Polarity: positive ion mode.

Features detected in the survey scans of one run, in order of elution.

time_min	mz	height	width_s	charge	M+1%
1.70	130.049	3.2e1	6	-	-
1.71	143.960	2.4e1	5	-	-
1.71	184.089	5.1e0	3	-	-
1.73	139.020	2.4e1	5	-	-
1.73	256.133	2.1e1	3	-	-
1.73	155.004	8.1e0	5	-	-
1.77	147.050	2.7e1	5	-	-
1.77	113.971	1.7e1	5	-	-
1.78	114.978	1.2e1	4	-	-
1.78	297.080	1.2e1	5	-	-
1.80	185.046	6.1e0	5	-	-
1.82	229.159	5.9e1	5	-	-
1.82	227.008	8.8e0	3	-	-
1.82	153.962	5.1e0	4	-	-
1.83	130.975	5.2e1	3	-	-
1.83	101.062	5.1e0	4	-	-
1.84	130.049	1.5e1	4	-	-
1.85	114.968	9.9e0	4	-	-
1.86	123.045	3.9e1	4	-	-
1.87	147.048	2.9e1	4	-	-
1.88	112.015	6.3e0	5	-	-
1.89	119.052	2.0e1	4	-	-
1.91	154.977	1.0e1	4	-	-
1.93	111.028	2.6e1	6	-	-
1.97	275.141	1.2e1	3	-	-
1.97	289.081	6.1e0	6	-	-
1.98	121.079	1.0e1	3	-	-
1.99	145.063	1.1e1	2	-	-
1.99	102.094	5.1e0	5	-	-
2.00	268.096	8.6e1	5	-	-
2.00	130.973	5.5e1	7	-	-
2.00	128.953	3.2e1	4	-	-
2.00	156.986	7.5e0	5	-	-
2.00	142.962	8.1e0	3	-	-
2.01	649.218	4.9e1	5	-	-
2.01	113.971	1.9e1	5	-	-
2.04	133.109	1.0e2	3	-	-
2.05	152.061	3.3e1	3	-	-
2.05	284.102	4.1e1	4	-	-
2.08	142.977	8.1e0	7	-	-
2.08	114.073	3.0e0	5	-	-
2.10	322.074	8.1e0	5	-	-
2.11	130.970	4.8e1	6	-	-
2.11	141.957	4.5e1	4	-	-
2.12	110.022	6.1e0	5	-	-
2.13	101.043	1.0e1	6	-	-
2.15	422.088	2.5e1	4	-	-
2.15	117.937	6.1e0	4	-	-
2.16	130.970	5.8e1	9	-	-
2.17	111.024	2.8e1	3	-	-
2.17	141.008	4.1e0	6	-	-
2.18	100.510	9.1e0	4	-	-
2.20	182.980	1.9e1	3	-	-
2.22	100.518	6.1e0	6	-	-
2.23	151.096	1.7e1	4	-	-
2.24	111.030	3.8e1	3	-	-
2.27	114.070	4.1e0	6	-	-
2.27	397.034	3.0e0	3	-	-
2.30	267.073	1.0e1	5	-	-
2.30	109.025	1.0e1	6	-	-
2.30	119.067	6.4e0	5	-	-
2.32	129.063	4.1e0	4	-	-
2.34	110.021	1.1e1	4	-	-
2.35	195.923	4.1e0	5	-	-
2.36	141.966	7.7e1	6	-	-
2.36	111.973	5.1e0	4	-	-
2.37	271.083	7.8e1	4	-	-
2.37	113.968	3.5e1	8	-	-
2.38	141.048	9.8e0	5	-	-
2.39	128.955	2.6e1	6	-	-
2.42	100.517	1.1e1	5	-	-
2.42	114.975	9.1e0	2	-	-
2.43	111.981	4.3e0	6	-	-
2.44	337.056	9.3e0	4	-	-
2.44	102.094	9.1e0	4	-	-
2.44	186.962	4.2e1	6	-	-
2.45	165.049	4.6e0	5	-	-
2.47	111.025	4.3e1	20	-	-
2.47	159.968	1.1e1	7	-	-
2.48	141.963	6.7e1	4	-	-
2.49	130.971	6.9e1	15	-	-
2.49	102.014	1.4e1	5	-	-
2.50	143.976	9.1e0	3	-	-
2.50	151.945	4.4e0	6	-	-
2.51	186.957	3.6e1	9	-	-
2.53	111.027	3.8e1	6	-	-
2.54	121.089	4.4e1	4	-	-
2.54	103.061	1.3e1	2	-	-
2.55	117.944	1.1e1	3	-	-
2.57	234.959	9.1e0	5	-	-
2.57	175.042	5.3e0	5	-	-
2.58	155.001	1.3e1	4	-	-
2.59	138.055	4.1e0	4	-	-
2.60	141.963	6.1e1	4	-	-
2.60	434.168	6.5e1	3	-	-
2.61	186.961	4.1e1	5	-	-
2.62	453.140	9.1e0	3	-	-
2.62	206.043	7.1e0	4	-	-
2.64	128.968	1.7e1	4	-	-
2.65	353.103	2.7e1	3	-	-
